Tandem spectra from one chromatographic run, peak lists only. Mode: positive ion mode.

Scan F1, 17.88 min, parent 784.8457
m/z (Th)	Abund
425.211	0.51
445.348	1.00
455.215	0.47
502.140	0.69
522.244	0.57
601.520	0.56
603.574	0.61
605.523	0.63
647.080	0.71
675.867	0.60
687.397	0.48
702.678	0.46
709.430	0.50
719.862	0.58
721.402	0.60
737.982	0.50
738.455	0.80
741.413	0.62
773.598	0.84
775.594	0.72
779.984	0.85
780.523	0.51

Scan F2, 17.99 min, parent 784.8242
m/z (Th)	Abund
502.467	0.68
503.235	0.53
504.231	0.65
598.530	0.42
601.421	1.00
602.559	0.36
719.519	0.62
729.522	0.37
736.502	0.35
738.461	0.42
739.197	0.35
741.232	0.37
743.029	0.38
745.037	0.37
755.522	0.46
763.931	0.45
764.291	0.51
764.743	0.49
771.290	0.44
775.085	0.50
776.678	0.81
778.479	0.42

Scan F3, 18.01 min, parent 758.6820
m/z (Th)	Abund
424.303	0.35
475.102	0.48
502.277	0.47
588.222	0.59
601.453	0.37
664.342	0.38
665.346	1.00
666.263	0.46
680.086	0.46
710.413	0.96
711.393	0.45
714.348	0.85
715.360	0.83
716.347	0.48
716.643	0.64
737.523	0.53
738.258	0.41
739.386	0.41
740.087	0.37
740.661	0.60
741.336	0.36
755.606	0.46

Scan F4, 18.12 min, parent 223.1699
m/z (Th)	Abund
122.003	0.21
137.114	0.27
147.100	0.32
165.044	0.24
174.995	0.21
177.107	0.41
178.129	0.18
179.100	0.16
181.041	0.65
191.053	0.10
200.899	0.94
201.942	0.32
202.827	0.12
203.116	0.37
205.036	1.00
205.928	0.21
207.047	0.34
210.084	0.10

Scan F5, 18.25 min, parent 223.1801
m/z (Th)	Abund
122.039	0.49
137.084	0.09
145.020	0.15
149.101	0.13
163.051	0.22
165.103	0.11
175.115	0.21
181.059	0.81
182.959	0.18
198.865	0.20
199.057	0.21
200.848	0.22
202.178	0.19
202.822	0.21
203.094	0.11
203.834	0.12
205.084	1.00
207.106	0.31
208.222	0.17

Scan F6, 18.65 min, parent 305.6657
m/z (Th)	Abund
164.052	0.03
190.099	0.12
222.967	0.03
244.966	0.10
260.957	0.03
270.143	0.11
270.276	0.04
275.957	0.18
276.804	0.18
277.926	0.03
280.816	1.00
281.227	0.04
281.774	0.30
282.337	0.04
282.780	0.10
283.151	0.06
283.716	0.06
286.210	0.37
287.257	0.07
288.195	0.94
299.032	0.03
301.156	0.04

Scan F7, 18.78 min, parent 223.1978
m/z (Th)	Abund
119.084	0.12
121.091	0.22
122.041	0.60
123.070	0.22
143.053	0.29
147.020	0.20
158.985	0.16
177.131	0.42
178.095	0.18
178.865	0.11
181.025	0.76
183.003	0.13
184.931	0.10
192.892	0.14
195.106	0.12
199.885	0.15
202.928	0.22
203.858	0.11
205.059	1.00
207.115	0.17

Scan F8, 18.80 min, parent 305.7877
m/z (Th)	Abund
164.139	0.05
190.073	0.12
223.121	0.04
244.971	0.10
247.015	0.03
270.183	0.15
275.979	0.08
276.806	0.08
277.849	0.04
279.232	0.04
280.800	0.76
281.797	0.23
282.187	0.03
282.764	0.02
283.026	0.04
284.135	0.04
285.023	0.03
286.167	0.25
287.212	0.07
288.218	1.00

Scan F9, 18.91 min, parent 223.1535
m/z (Th)	Abund
122.023	0.26
147.089	0.11
165.097	0.16
166.890	0.11
175.223	0.08
177.073	0.10
178.084	0.07
179.071	0.15
181.060	0.35
183.025	0.17
192.938	0.19
197.944	0.16
199.928	0.07
201.860	0.06
203.029	0.15
203.859	0.14
204.072	0.10
205.053	1.00
206.998	0.12
211.872	0.16
215.991	0.11
221.150	0.06

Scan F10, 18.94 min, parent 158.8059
m/z (Th)	Abund
107.928	0.15
113.040	0.52
115.045	0.16
140.038	0.21
141.924	0.53
147.998	0.24
149.942	1.00

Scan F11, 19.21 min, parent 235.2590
m/z (Th)	Abund
131.108	0.25
133.111	0.15
137.169	0.10
147.082	0.11
149.011	0.21
157.058	0.37
159.020	0.40
161.106	0.11
175.077	0.56
176.190	0.43
179.168	0.12
185.022	0.31
189.092	0.52
189.975	0.18
191.118	1.00
203.038	0.23
204.997	0.32
207.021	0.35
210.179	0.21
216.917	0.30
217.105	0.14
217.883	0.10

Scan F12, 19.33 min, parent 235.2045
m/z (Th)	Abund
133.160	0.29
139.074	0.14
147.065	0.32
151.085	0.27
157.157	0.61
159.115	1.00
159.857	0.11
161.084	0.21
175.024	0.38
177.210	0.16
184.899	0.19
185.092	0.10
189.114	0.45
189.874	0.18
191.140	0.41
192.969	0.17
203.034	0.59
205.068	0.30
206.968	0.16
216.983	0.60
217.196	0.13
232.741	0.23

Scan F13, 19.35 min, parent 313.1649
m/z (Th)	Abund
109.054	0.41
137.147	0.48
151.147	0.58
163.116	0.71
179.116	0.41
185.022	0.54
200.178	0.39
227.147	0.51
238.783	0.66
242.772	0.35
243.209	0.30
245.897	0.49
253.972	1.00
283.928	0.41
285.863	0.48
293.180	0.32
294.236	0.81
296.979	0.41
297.866	0.34
301.959	0.39
307.178	0.40
310.928	0.38

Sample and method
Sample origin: Fungi
Instrument: amaZon X
Preparation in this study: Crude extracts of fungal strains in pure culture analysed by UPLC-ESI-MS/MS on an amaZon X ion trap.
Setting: root endosphere isolate
Material: crude extract of pure fungal culture
Method: UPLC-ESI-MS/MS, amaZon X
Project: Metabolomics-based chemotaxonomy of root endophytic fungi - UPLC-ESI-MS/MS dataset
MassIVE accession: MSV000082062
